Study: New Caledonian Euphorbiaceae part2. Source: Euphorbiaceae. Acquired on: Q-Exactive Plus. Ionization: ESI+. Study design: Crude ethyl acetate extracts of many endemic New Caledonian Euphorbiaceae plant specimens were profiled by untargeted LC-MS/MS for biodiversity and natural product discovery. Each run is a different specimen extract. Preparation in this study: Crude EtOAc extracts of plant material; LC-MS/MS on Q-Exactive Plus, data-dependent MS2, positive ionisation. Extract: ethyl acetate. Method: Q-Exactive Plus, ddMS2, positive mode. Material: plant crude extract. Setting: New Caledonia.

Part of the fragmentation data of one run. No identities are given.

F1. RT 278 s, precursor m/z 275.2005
**over 25%** 67.0548, 81.0704, 91.0546, 93.0702, 95.0859, 105.0701, 107.0858, 119.0857, 121.1013, 133.1012, 145.1011, 147.1167, 159.1169, 275.2002

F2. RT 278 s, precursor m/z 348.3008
**over 25%** 212.1756, 348.3007
**up to 25%** 60.0562, 69.0705, 81.0704, 84.0559, 95.0859, 153.1273, 210.1605, 213.1795

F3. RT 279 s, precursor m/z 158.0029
**over 25%** 97.0079, 106.9922, 125.0026
**up to 25%** 55.9351, 74.9381, 76.9335, 78.9975, 102.0916, 115.9642, 117.9596, 128.9508, 133.9747, 135.9453, 146.9613

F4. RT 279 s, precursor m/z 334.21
**over 25%** 95.0859, 119.0855, 292.2277, 334.2059
**up to 25%** 93.0703, 105.0703, 133.1016, 135.0802, 147.1155, 248.1538, 284.7664

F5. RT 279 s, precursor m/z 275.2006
**over 25%** 67.0548, 81.0704, 91.0546, 93.0702, 95.0858, 105.0702, 107.0858, 119.0857, 131.0855, 133.1012, 145.1012, 147.1168, 159.1167, 275.2004

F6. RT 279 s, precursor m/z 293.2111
**over 25%** 67.0548, 69.0705, 79.0548, 81.0704, 93.0703, 95.0859, 105.0702, 107.0858, 109.0651, 119.0857, 121.1012, 133.1012, 165.0546, 221.1172

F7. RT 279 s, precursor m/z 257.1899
**over 25%** 95.0859, 121.1013, 131.0856, 143.0856, 145.1012, 157.1011, 159.1168, 171.1167, 173.1325, 183.1167, 197.1323, 199.1483, 239.1794, 257.1899

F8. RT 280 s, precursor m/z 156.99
**over 25%** 74.9380, 106.9922, 115.9642, 125.0025
**up to 25%** 53.9398, 72.9376, 78.9975, 92.9484, 97.0079, 110.0715, 113.9640, 126.9554, 133.9746, 142.0773

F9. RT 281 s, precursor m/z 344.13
**over 25%** 286.0831, 301.1067, 329.1014
**up to 25%** 240.2319, 256.0728, 269.0802, 270.0887, 271.0599, 271.0958, 287.0872, 299.0546, 299.0906, 314.0778, 330.1042

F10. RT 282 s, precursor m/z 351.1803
**over 25%** 205.0493, 277.1067
**up to 25%** 60.0562, 69.0705, 81.0702, 206.0525, 219.0651, 227.0700, 237.1122, 245.0804, 249.1114, 259.0963, 278.1100, 295.1173

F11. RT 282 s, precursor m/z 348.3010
**over 25%** 212.1755, 348.3005
**up to 25%** 60.0563, 69.0704, 81.0703, 84.0560, 93.0699, 95.0859, 107.0855, 109.1012, 112.0871, 135.1165, 194.1651, 213.1790

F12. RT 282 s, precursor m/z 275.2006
**over 25%** 67.0548, 81.0703, 91.0546, 93.0702, 95.0858, 105.0701, 107.0857, 119.0856, 133.1011, 145.1012, 147.1166, 275.2003
**up to 25%** 131.0855, 159.1167

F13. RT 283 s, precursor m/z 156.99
**over 25%** 74.9380, 106.9922, 115.9642, 125.0026
**up to 25%** 72.9377, 78.9975, 92.9484, 97.0079, 110.0716, 113.9637, 114.9656, 116.9726, 126.9554, 133.9746

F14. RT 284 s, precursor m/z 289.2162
**over 25%** 95.0859, 147.1168, 173.1324, 243.2105
**up to 25%** 109.1014, 121.1012, 133.1012, 135.1168, 149.1324, 161.1323, 187.1480, 193.1222, 219.1378, 289.2156

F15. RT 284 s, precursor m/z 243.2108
**over 25%** 95.0858, 147.1167, 173.1324, 187.1479, 243.2105
**up to 25%** 81.0703, 109.1014, 119.0856, 121.1013, 133.1012, 135.1168, 149.1324, 159.1167, 161.1324

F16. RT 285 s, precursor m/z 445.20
**over 25%** 116.9721
**up to 25%** 98.9616, 247.0621, 267.0884, 283.0990, 301.1089, 313.1102, 315.1237, 317.1399, 333.1353, 335.1512, 358.1674, 421.1853, 422.1830

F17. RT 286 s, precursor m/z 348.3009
**over 25%** 60.0563, 69.0705, 81.0704, 212.1756
**up to 25%** 72.0561, 79.0547, 93.0702, 95.0858, 107.0859, 135.1170, 137.1320, 194.1651, 196.1808, 348.3006

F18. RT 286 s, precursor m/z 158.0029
**over 25%** 97.0079, 106.9922, 115.9642, 125.0026
**up to 25%** 55.9351, 74.9381, 76.9335, 78.9975, 102.0917, 117.9596, 128.9508, 133.9745, 135.9453, 146.9613

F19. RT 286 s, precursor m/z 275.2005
**over 25%** 67.0547, 69.0704, 81.0703, 91.0547, 93.0703, 95.0858, 105.0701, 107.0858, 119.0856, 133.1012, 145.1010, 147.1168, 275.2002
**up to 25%** 121.1013

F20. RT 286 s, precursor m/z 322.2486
**over 25%** 60.0563, 69.0704, 81.0703, 93.0702, 95.0855, 168.1130, 170.1288, 322.2470
**up to 25%** 79.0546, 107.0858, 111.0808, 186.1235, 212.1756, 304.2391

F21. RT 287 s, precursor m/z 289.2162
**over 25%** 95.0859, 147.1167, 173.1324, 243.2104
**up to 25%** 81.0703, 109.1013, 121.1013, 133.1011, 135.1168, 159.1167, 161.1320, 187.1481, 219.1379, 289.2158

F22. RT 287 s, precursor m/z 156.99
**over 25%** 74.9380, 106.9921, 115.9642, 125.0025
**up to 25%** 72.9377, 78.9975, 92.9484, 97.0079, 110.0715, 113.9639, 116.9719, 126.9554, 133.9745, 142.0779

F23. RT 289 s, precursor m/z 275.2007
**over 25%** 81.0703, 91.0546, 93.0703, 95.0860, 105.0702, 107.0857, 119.0856, 133.1012, 147.1167, 275.2003
**up to 25%** 67.0549, 69.0705, 79.0548, 131.0855

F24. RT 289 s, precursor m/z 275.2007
**over 25%** 81.0704, 91.0546, 105.0702, 119.0857, 133.1012, 147.1167, 275.2003
**up to 25%** 67.0548, 69.0705, 93.0702, 95.0859, 107.0858, 131.0854, 145.1011

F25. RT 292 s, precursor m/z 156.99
**over 25%** 74.9381, 106.9923, 115.9643, 125.0027
**up to 25%** 72.9377, 78.9975, 92.9485, 97.0080, 110.0716, 113.9640, 114.9645, 116.9730, 126.9555, 133.9747

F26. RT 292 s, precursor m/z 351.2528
**over 25%** 79.0548, 81.0704, 93.0703, 95.0861, 105.0700, 107.0858, 119.0859, 121.1012, 133.1012, 135.1170, 147.1167, 149.1324, 161.1324, 259.2057

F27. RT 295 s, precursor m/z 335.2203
**over 25%** 335.2195
**up to 25%** 55.0549, 69.0707, 81.0706, 95.0859, 105.0704, 107.0855, 121.1008, 186.0204, 195.0993, 257.8526, 294.2412, 300.1062, 317.2112

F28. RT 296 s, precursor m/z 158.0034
**over 25%** 97.0079, 106.9921, 115.9641, 125.0025
**up to 25%** 55.9351, 74.9380, 76.9334, 78.9975, 92.9484, 102.0915, 117.9595, 128.9507, 133.9746, 135.9452

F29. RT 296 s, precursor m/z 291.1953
**over 25%** 67.0547, 71.0860, 81.0703, 93.0702, 95.0859, 99.0808, 107.0492, 107.0859, 119.0855, 131.0854, 135.0802, 145.1010, 193.1216, 291.1950

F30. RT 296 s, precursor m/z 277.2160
**over 25%** 55.0549, 67.0548, 79.0547, 81.0703, 93.0702, 95.0858, 107.0857, 109.1014, 111.0805, 121.1012, 133.1010, 135.1168, 149.1325, 277.2160

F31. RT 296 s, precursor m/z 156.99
**over 25%** 74.9380, 106.9922, 115.9642, 125.0025
**up to 25%** 72.9378, 78.9975, 92.9484, 97.0079, 110.0715, 113.9638, 116.9726, 126.9554, 133.9745, 142.0775

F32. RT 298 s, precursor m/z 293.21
**over 25%** 64.0596, 151.1115
**up to 25%** 57.0705, 67.0548, 69.0703, 79.0547, 81.0702, 83.0859, 93.0703, 95.0494, 95.0858, 107.0856, 149.0960, 293.2116

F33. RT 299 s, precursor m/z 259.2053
**over 25%** 67.0547, 81.0702, 91.0545, 93.0701, 95.0858, 105.0700, 119.0855, 133.1010, 145.1010, 147.1165, 159.1165, 161.1322, 241.1949, 259.2051

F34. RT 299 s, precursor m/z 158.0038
**over 25%** 97.0085, 106.9928, 115.9649, 125.0033
**up to 25%** 55.9354, 74.9385, 76.9340, 78.9980, 92.9490, 102.0923, 117.9604, 128.9515, 133.9753, 135.9461

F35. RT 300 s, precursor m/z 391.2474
**over 25%** 149.0237, 391.2459
**up to 25%** 57.0706, 65.8829, 69.0706, 71.0863, 74.9032, 81.0705, 103.0553, 150.0261, 220.2810, 235.0568, 254.1866, 323.9137

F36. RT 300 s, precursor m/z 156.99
**over 25%** 74.9383, 106.9925, 115.9646, 125.0030
**up to 25%** 78.9977, 92.9487, 97.0082, 110.0717, 113.9643, 114.9656, 116.9731, 126.9560, 133.9750, 142.0781

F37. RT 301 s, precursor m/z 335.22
**over 25%** 221.0443, 222.0476, 223.0495, 335.2184
**up to 25%** 94.8898, 95.0856, 107.0859, 165.0551, 166.0576, 192.0382, 209.1185, 221.1165, 294.2441, 317.2075

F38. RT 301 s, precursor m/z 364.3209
**over 25%** 91.0546, 256.2632, 272.2580, 364.3207
**up to 25%** 57.0705, 86.0604, 88.0761, 102.0917, 118.0863, 228.1342, 242.2476, 254.1864, 254.2469, 257.2668

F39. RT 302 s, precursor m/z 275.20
**over 25%** 64.0914, 81.0704, 91.0547, 93.0703, 95.0859, 105.0701, 107.0858, 119.0856, 133.1011, 147.1166, 161.1323, 275.2003
**up to 25%** 121.1010, 135.1166

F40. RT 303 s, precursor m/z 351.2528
**over 25%** 67.0547, 81.0704, 93.0703, 95.0859, 105.0700, 107.0857, 119.0855, 121.1011, 133.1011, 135.1167, 147.1169, 159.1164, 161.1323, 259.2054

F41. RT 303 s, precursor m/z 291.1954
**over 25%** 291.1951
**up to 25%** 55.0550, 79.0547, 81.0703, 93.0701, 97.1014, 105.0702, 107.0494, 107.0857, 119.0855, 131.0856, 135.0805, 145.1011, 147.0803

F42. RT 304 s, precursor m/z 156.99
**over 25%** 74.9380, 106.9922, 115.9642, 125.0025
**up to 25%** 72.9377, 78.9975, 92.9484, 97.0079, 110.0715, 113.9638, 114.9651, 116.9725, 133.9745, 156.9906

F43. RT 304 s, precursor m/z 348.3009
**over 25%** 69.0704, 72.0561, 81.0703, 95.0858, 194.1649, 212.1758
**up to 25%** 57.0341, 60.0562, 93.0702, 107.0857, 125.0947, 135.1171, 137.1324, 348.2994

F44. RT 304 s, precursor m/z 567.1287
**over 25%** 417.0598, 567.1279
**up to 25%** 135.0440, 167.0338, 349.0701, 391.0804, 392.0851, 401.1013, 418.0634, 435.0700, 525.1182, 535.1013, 551.0988, 552.1035

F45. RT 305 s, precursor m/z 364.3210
**over 25%** 91.0546, 256.2632, 272.2581, 364.3210
**up to 25%** 57.0706, 86.0606, 88.0762, 102.0917, 118.0864, 228.1337, 242.2476, 254.1860, 254.2481, 257.2673

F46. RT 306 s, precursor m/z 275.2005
**over 25%** 79.0547, 81.0704, 91.0545, 93.0702, 95.0858, 105.0701, 107.0857, 119.0856, 133.1011, 145.1010, 147.1167, 159.1164, 275.2002
**up to 25%** 67.0548

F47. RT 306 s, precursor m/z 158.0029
**over 25%** 97.0080, 106.9922, 115.9643, 125.0026
**up to 25%** 55.9351, 74.9381, 76.9334, 78.9975, 92.9486, 102.0917, 117.9597, 128.9509, 133.9747, 135.9453

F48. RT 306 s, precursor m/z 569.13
**over 25%** 392.0844, 418.0631, 569.1345
**up to 25%** 135.0443, 167.0336, 349.0695, 350.0748, 391.0807, 402.1052, 417.0601, 419.0643, 526.1213, 536.1050, 553.1088

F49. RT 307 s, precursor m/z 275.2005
**over 25%** 67.0548, 79.0547, 81.0704, 91.0546, 93.0703, 95.0859, 105.0702, 107.0858, 119.0856, 121.1013, 131.0856, 133.1012, 147.1167, 275.2002

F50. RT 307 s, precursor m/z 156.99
**over 25%** 74.9381, 106.9922, 115.9642, 125.0026
**up to 25%** 72.9377, 78.9975, 92.9485, 97.0079, 110.0714, 113.9641, 114.9649, 116.9728, 126.9552, 133.9746

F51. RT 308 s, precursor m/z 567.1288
**over 25%** 417.0602, 567.1282
**up to 25%** 64.8932, 133.0648, 135.0439, 167.0335, 349.0703, 361.0661, 390.0746, 391.0790, 401.1033, 435.0686, 525.1185, 535.1024

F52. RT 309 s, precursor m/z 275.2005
**over 25%** 81.0703, 91.0546, 93.0701, 95.0858, 105.0701, 107.0859, 119.0855, 121.1008, 131.0855, 133.1010, 145.1009, 147.1167, 159.1167, 275.2003

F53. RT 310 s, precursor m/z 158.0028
**over 25%** 97.0079, 106.9922, 115.9642, 125.0025
**up to 25%** 55.9351, 74.9380, 76.9335, 78.9975, 92.9485, 102.0916, 117.9596, 128.9507, 133.9746, 135.9452

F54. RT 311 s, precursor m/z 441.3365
**over 25%** 69.0704, 81.0704, 95.0859, 109.1012, 123.1170, 137.1324
**up to 25%** 67.0547, 107.0857, 121.1015, 133.1011, 135.1167, 147.1167, 199.1479, 215.1427

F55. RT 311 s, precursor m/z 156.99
**over 25%** 74.9381, 106.9922, 115.9642, 125.0026
**up to 25%** 53.9398, 64.0925, 72.9375, 78.9975, 92.9485, 97.0079, 110.0715, 116.9726, 133.9746, 156.9904

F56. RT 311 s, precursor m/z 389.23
**over 25%** 389.2278
**up to 25%** 67.0606, 69.0703, 81.0702, 84.0449, 93.0701, 135.1170, 147.1162, 155.0837, 179.1059, 235.8742, 299.7925, 313.2606

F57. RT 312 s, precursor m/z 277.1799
**over 25%** 137.0597
**up to 25%** 67.0548, 69.0705, 79.0548, 81.0704, 93.0702, 95.0859, 107.0858, 109.0650, 111.0443, 121.1014, 133.1012, 135.1169, 149.1324

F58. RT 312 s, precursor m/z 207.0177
**over 25%** 115.9642
**up to 25%** 81.0703, 95.0860, 107.0856, 116.9723, 119.0855, 121.0643, 133.9745, 156.9909, 162.0794, 165.9909, 174.9852, 184.0018, 184.9690

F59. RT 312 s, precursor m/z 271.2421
**over 25%** 81.0704, 95.0859, 109.1014, 119.0857, 121.1013, 123.1170, 133.1012, 147.1167, 149.1325, 161.1324, 175.1481, 201.1636, 215.1793, 271.2417

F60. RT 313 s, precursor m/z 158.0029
**over 25%** 97.0080, 106.9923, 115.9644, 125.0027
**up to 25%** 55.9351, 74.9381, 76.9336, 78.9976, 92.9486, 102.0918, 117.9598, 128.9509, 133.9747, 135.9455

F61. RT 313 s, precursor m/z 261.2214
**over 25%** 67.0549, 79.0548, 81.0704, 93.0704, 95.0860, 107.0859, 109.1015, 121.1014, 135.1170, 149.1326, 161.1325, 163.1482, 243.2108, 261.2213

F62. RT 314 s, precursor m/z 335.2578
**over 25%** 57.0342, 67.0549, 79.0548, 81.0704, 93.0703, 95.0860, 107.0859, 109.1015, 121.1015, 135.1170, 149.1324
**up to 25%** 123.1170, 261.2210, 335.2579

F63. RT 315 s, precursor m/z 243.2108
**over 25%** 145.1013, 147.1169, 159.1169, 161.1325, 173.1324, 187.1481, 243.2108
**up to 25%** 81.0705, 95.0860, 109.1016, 119.0857, 121.1015, 131.0856, 133.1016

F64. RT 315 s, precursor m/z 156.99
**over 25%** 74.9381, 106.9922, 115.9643, 125.0026
**up to 25%** 78.9975, 92.9485, 97.0080, 110.0715, 113.9638, 116.9729, 126.9554, 133.9747, 142.0777, 156.9909

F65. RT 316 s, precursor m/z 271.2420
**over 25%** 81.0705, 95.0860, 107.0859, 109.1015, 119.0857, 121.1013, 123.1171, 147.1169, 149.1326, 159.1168, 161.1326, 175.1483, 215.1794, 271.2419

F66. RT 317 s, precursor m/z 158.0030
**over 25%** 97.0080, 106.9922, 115.9643, 125.0026
**up to 25%** 55.9351, 74.9381, 76.9335, 78.9975, 92.9485, 102.0916, 117.9597, 128.9508, 133.9747, 135.9454

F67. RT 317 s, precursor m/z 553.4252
**over 25%** 67.0549, 69.0705, 81.0704, 95.0859, 107.0857, 109.1014, 119.0857, 133.1012, 145.1013, 157.1011, 159.1168, 171.1166, 185.1324, 199.1480

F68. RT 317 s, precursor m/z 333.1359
**over 25%** 131.0003, 169.0157, 174.9900, 185.0107, 189.0056, 199.0264, 315.1629
**up to 25%** 140.9845, 143.0002, 154.9999, 170.9950, 177.0205, 191.0368, 203.0209

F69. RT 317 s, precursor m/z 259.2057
**over 25%** 105.0702, 117.0701, 119.0857, 131.0857, 133.1013, 143.0856, 145.1012, 147.1168, 159.1168, 171.1167, 173.1325, 185.1326, 199.1483, 259.2057

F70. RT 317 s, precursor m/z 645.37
**over 25%** 174.9900, 185.0105, 189.0054, 199.0264, 203.0209, 211.0266, 277.0726, 333.1365
**up to 25%** 170.9944, 191.0364, 215.0212, 223.0265, 263.0576, 331.1248

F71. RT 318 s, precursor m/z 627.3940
**over 25%** 315.1628, 333.1734
**up to 25%** 174.9892, 185.0106, 189.0050, 199.0257, 241.1107, 259.1210, 316.1665, 334.1771, 351.1841, 352.1867, 356.1896

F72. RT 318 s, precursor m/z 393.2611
**over 25%** 393.2612
**up to 25%** 68.8856, 107.0859, 115.0368, 118.0230, 149.0235, 150.0272, 165.8481, 209.9930, 333.1718, 337.1968

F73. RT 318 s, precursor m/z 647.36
**over 25%** 174.9901, 176.9857, 185.0111, 187.0063, 189.0058, 191.0008, 201.0218, 205.0165, 217.0168, 335.1320
**up to 25%** 199.0267, 203.0211, 265.0536, 334.1386

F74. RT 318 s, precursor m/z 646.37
**over 25%** 174.9901, 185.0111, 189.0057, 199.0264, 203.0212, 215.0208, 333.1371
**up to 25%** 170.9952, 177.0206, 191.0007, 191.0369, 225.0415, 263.0570, 277.0735

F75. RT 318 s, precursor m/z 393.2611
**over 25%** 98.0969, 311.1175, 393.2610
**up to 25%** 57.0707, 67.0551, 81.0705, 93.0704, 95.0860, 109.1016, 115.0367, 182.1544, 294.0906, 299.1862, 317.1968

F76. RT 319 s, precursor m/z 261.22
**over 25%** 67.0549, 79.0548, 81.0704, 93.0703, 95.0860, 107.0859, 121.1014, 135.1170, 145.1012, 149.1326, 243.2107, 261.2213
**up to 25%** 119.0857, 131.0856

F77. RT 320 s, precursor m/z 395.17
**over 25%** 98.0968, 311.1169
**up to 25%** 65.8857, 69.0704, 81.0702, 96.0811, 99.1003, 182.1538, 294.0904, 299.1846, 312.1192, 317.1964, 335.2060, 395.1742

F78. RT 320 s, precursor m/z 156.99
**over 25%** 74.9380, 106.9922, 115.9642, 125.0026
**up to 25%** 72.9378, 78.9975, 92.9485, 97.0079, 110.0716, 113.9640, 116.9729, 133.9746, 142.0779, 156.9905

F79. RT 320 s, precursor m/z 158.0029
**over 25%** 97.0080, 106.9923, 115.9643, 125.0027
**up to 25%** 55.9351, 74.9381, 76.9336, 78.9976, 92.9486, 102.0917, 117.9598, 128.9508, 133.9747, 135.9455

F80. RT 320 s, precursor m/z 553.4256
**over 25%** 67.0549, 81.0704, 95.0860, 107.0859, 109.1015, 119.0858, 133.1013, 145.1012, 157.1012, 159.1169, 171.1168, 173.1326, 185.1326, 553.4252

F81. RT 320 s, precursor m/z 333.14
**over 25%** 131.0003, 140.9846, 143.0003, 167.0002, 169.0159, 174.9901, 177.0209, 185.0109, 189.0057, 199.0264, 203.0209, 315.1629
**up to 25%** 170.9950, 191.0365

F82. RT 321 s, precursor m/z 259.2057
**over 25%** 105.0703, 117.0701, 119.0858, 131.0856, 133.1013, 143.0856, 145.1013, 147.1169, 159.1169, 171.1169, 173.1326, 185.1325, 199.1482, 259.2058

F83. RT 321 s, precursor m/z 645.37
**over 25%** 170.9954, 174.9903, 185.0106, 189.0056, 199.0263, 203.0212, 209.0110, 277.0725, 333.1355
**up to 25%** 197.0107, 223.0268, 263.0573, 331.1290, 332.1397

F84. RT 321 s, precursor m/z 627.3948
**over 25%** 315.1630, 333.1738
**up to 25%** 170.9942, 174.9889, 185.0095, 189.0056, 199.0255, 203.0200, 241.1100, 313.1470, 316.1665, 334.1773, 351.1844, 356.1893

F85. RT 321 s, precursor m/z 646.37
**over 25%** 170.9954, 174.9901, 185.0108, 189.0057, 199.0264, 203.0212, 211.0266, 215.0209, 263.0573, 333.1368
**up to 25%** 177.0209, 191.0360, 223.0256, 237.0414

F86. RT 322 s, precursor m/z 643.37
**over 25%** 329.1196, 330.1401, 331.1355
**up to 25%** 243.0678, 262.0651, 279.0853, 281.0979, 283.1137, 301.0873, 327.1047, 328.1244, 332.1372, 348.1496, 349.1467

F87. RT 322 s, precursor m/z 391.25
**over 25%** 149.0235, 391.2453
**up to 25%** 57.0707, 69.0705, 71.0862, 81.0705, 93.0703, 95.0861, 107.0860, 121.1016, 133.1013, 135.1170, 147.1168, 150.0268

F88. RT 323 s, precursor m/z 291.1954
**over 25%** 55.0549, 67.0548, 79.0547, 81.0703, 91.0546, 93.0700, 97.1014, 105.0701, 107.0856, 119.0856, 131.0854, 145.1009, 147.0801, 249.1847

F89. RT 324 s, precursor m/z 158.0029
**over 25%** 97.0081, 106.9924, 115.9645, 125.0029
**up to 25%** 55.9352, 74.9382, 76.9336, 78.9977, 92.9487, 102.0919, 117.9599, 128.9510, 133.9750, 135.9456

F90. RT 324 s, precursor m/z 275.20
**over 25%** 81.0705, 91.0549, 93.0706, 95.0861, 105.0704, 107.0861, 119.0860, 131.0859, 133.1016, 145.1014, 147.1172, 159.1172, 275.2007
**up to 25%** 67.0550

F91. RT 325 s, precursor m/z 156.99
**over 25%** 74.9382, 106.9925, 115.9645, 125.0029
**up to 25%** 78.9977, 92.9487, 97.0081, 110.0719, 113.9640, 114.9670, 116.9729, 133.9749, 142.0780, 156.9911
